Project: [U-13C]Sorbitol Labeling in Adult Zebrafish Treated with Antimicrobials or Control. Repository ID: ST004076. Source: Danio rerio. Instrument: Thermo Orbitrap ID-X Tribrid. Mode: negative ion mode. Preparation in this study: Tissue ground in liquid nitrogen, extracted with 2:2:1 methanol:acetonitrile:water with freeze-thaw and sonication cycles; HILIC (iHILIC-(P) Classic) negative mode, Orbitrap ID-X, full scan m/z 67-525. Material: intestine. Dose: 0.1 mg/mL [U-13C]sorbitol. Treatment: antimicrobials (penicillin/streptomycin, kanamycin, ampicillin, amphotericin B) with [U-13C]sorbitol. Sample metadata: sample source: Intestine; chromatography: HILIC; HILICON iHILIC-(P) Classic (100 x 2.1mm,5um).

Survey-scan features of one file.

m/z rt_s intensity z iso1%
208.064 122 3.0e4 - -
358.133 122 2.0e4 - -
376.180 122 1.5e4 - -
444.090 122 1.4e4 - -
555.349 122 1.2e4 - -
398.164 122 1.0e4 - -
80.975 122 9.7e3 - -
88.040 122 9.5e3 - -
233.073 122 9.5e3 - -
353.162 122 8.5e3 - -
519.260 122 8.5e3 - -
460.237 122 7.8e3 - -
450.231 122 7.1e3 - -
484.238 122 6.5e3 - -
507.261 122 5.9e3 - -
452.278 122 8.0e4 1 21
378.232 122 3.1e4 - -
173.424 122 2.4e4 - -
384.185 122 1.9e4 - -
267.586 122 1.9e4 - -
281.575 122 1.9e4 - -
436.283 122 1.4e4 - -
605.406 122 1.3e4 - -
554.314 122 1.2e4 - -
283.108 122 1.2e4 - -
426.196 122 1.1e4 - -
250.075 122 1.1e4 - -
424.216 122 1.0e4 - -
413.183 122 9.2e3 - -
351.167 122 8.9e3 - -
132.923 122 8.4e3 - -
428.211 122 6.6e3 - -
546.319 122 6.5e3 - -
326.143 122 6.2e3 - -
292.102 122 5.9e3 - -
474.217 122 5.8e3 - -
248.080 122 5.8e3 - -
278.106 122 1.5e4 - -
308.153 122 1.3e4 - -
314.106 122 1.2e4 - -
525.303 122 1.1e4 - -
170.997 122 8.6e3 - -
294.138 122 7.8e3 - -
147.066 122 7.6e3 - -
132.951 122 7.5e3 - -
371.172 122 7.1e3 - -
531.076 122 7.1e3 - -
116.035 122 6.3e3 - -
201.124 122 5.4e3 - -
248.973 123 4.9e4 - -
243.009 123 2.0e4 - -
348.148 123 1.7e4 - -
406.190 123 1.4e4 - -
88.004 123 1.4e4 - -
227.201 123 1.1e4 - -
252.572 123 1.0e4 - -
515.268 123 1.0e4 - -
265.094 123 9.0e3 - -
362.200 123 5.7e3 - -
147.946 123 5.4e3 - -
374.200 123 5.2e3 - -
430.190 123 4.8e3 - -
207.059 123 1.1e5 - -
349.106 123 5.7e4 1 18
243.052 123 2.4e4 - -
252.054 123 1.5e4 - -
128.035 123 1.4e4 - -
239.119 123 1.3e4 - -
341.084 123 1.2e4 - -
434.237 123 1.1e4 - -
137.940 123 9.4e3 - -
79.956 123 9.3e3 - -
400.180 123 9.0e3 - -
101.025 123 8.7e3 - -
406.128 123 8.6e3 - -
394.227 123 8.6e3 - -
166.054 123 8.2e3 - -
267.590 123 7.6e3 - -
385.188 123 6.7e3 - -
243.171 123 6.5e3 - -
158.939 123 6.2e3 - -
398.200 123 6.1e3 - -
221.155 123 5.5e3 - -
213.186 123 4.9e3 - -
276.127 123 4.8e3 - -
481.313 124 3.1e4 - -
238.075 124 2.2e4 - -
454.227 124 2.1e4 - -
350.098 124 1.4e4 - -
171.066 124 1.4e4 - -
537.234 124 1.4e4 - -
326.187 124 1.4e4 - -
304.122 124 1.3e4 - -
193.052 124 1.2e4 - -
99.009 124 8.1e3 - -
349.054 124 7.7e3 - -
441.214 124 7.3e3 - -
260.082 124 7.3e3 - -
194.045 124 7.2e3 - -
530.910 124 6.9e3 - -
774.544 124 6.3e3 - -
228.581 124 5.9e3 - -
532.321 124 5.9e4 - -
532.326 124 5.6e4 - -
545.279 124 3.6e4 - -
185.082 124 2.3e4 - -
259.088 124 2.2e4 - -
362.128 124 2.0e4 - -
201.025 124 1.9e4 - -
378.159 124 1.5e4 - -
512.268 124 1.4e4 - -
429.079 124 1.1e4 - -
368.130 124 1.0e4 - -
79.957 124 9.5e3 - -
332.153 124 9.2e3 - -
463.234 124 9.0e3 - -
396.185 124 8.8e3 - -
517.300 124 8.4e3 - -
277.155 124 7.0e3 - -
498.309 124 6.6e3 - -
380.138 124 6.2e3 - -
199.134 124 6.1e3 - -
78.959 124 3.6e4 - -
747.516 124 9.5e3 - -
330.203 124 8.0e3 - -
354.174 124 6.1e3 - -
493.243 124 6.0e3 - -
304.112 125 4.3e4 - -
259.580 125 2.9e4 - -
791.542 125 2.4e4 - -
280.086 125 2.0e4 - -
288.091 125 1.2e4 - -
353.162 125 1.1e4 - -
100.934 125 9.7e3 - -
328.099 125 9.5e3 - -
408.170 125 8.6e3 - -
384.149 125 8.0e3 - -
239.129 125 7.8e3 - -
317.125 125 7.3e3 - -
456.206 125 6.3e3 - -
215.092 125 5.5e3 - -
359.136 125 4.9e3 - -
427.179 125 3.3e4 1 23
296.096 125 1.7e4 - -
115.076 125 1.5e4 - -
121.039 125 1.4e4 - -
532.340 125 1.4e4 - -
260.096 125 1.3e4 - -
114.934 125 1.1e4 - -
408.221 125 9.2e3 - -
404.211 125 8.9e3 - -
448.201 125 8.2e3 - -
340.203 125 7.6e3 - -
473.276 125 6.1e3 - -
78.919 125 4.5e3 - -
240.969 126 1.2e4 - -
156.005 126 1.1e4 - -
247.088 126 9.6e3 - -
121.041 126 8.2e3 - -
427.198 126 5.5e3 - -
267.090 126 3.8e4 - -
112.052 126 2.2e4 - -
131.035 126 1.9e4 - -
235.088 126 1.1e4 - -
96.960 126 8.7e3 - -
787.512 126 8.1e3 - -
273.099 126 4.1e3 - -
531.250 127 1.1e4 - -
306.102 127 9.0e3 - -
776.524 127 8.0e3 - -
531.394 127 6.6e3 - -
189.113 127 6.0e3 - -
256.236 127 2.6e4 - -
156.001 127 2.4e4 - -
788.522 127 1.6e4 1 59
161.045 127 7.2e3 - -
499.275 127 6.6e3 - -
251.013 127 6.5e3 - -
439.199 127 6.3e3 - -
294.138 127 5.6e3 - -
762.507 127 9.9e4 - -
790.538 127 4.6e4 - -
171.102 127 4.2e4 - -
272.096 127 2.5e4 - -
348.185 127 2.1e4 - -
155.071 127 9.9e3 - -
259.590 127 8.4e3 - -
350.174 127 7.4e3 - -
135.030 127 7.1e3 - -
430.191 127 5.8e3 - -
162.982 128 4.1e4 - -
211.061 128 1.9e4 - -
746.513 128 1.8e4 - -
786.507 128 1.7e4 - -
246.052 128 1.3e4 - -
456.205 128 1.0e4 - -
242.966 128 6.8e3 - -
135.045 128 5.9e3 - -
467.229 128 4.1e3 - -
119.037 128 4.5e4 - -
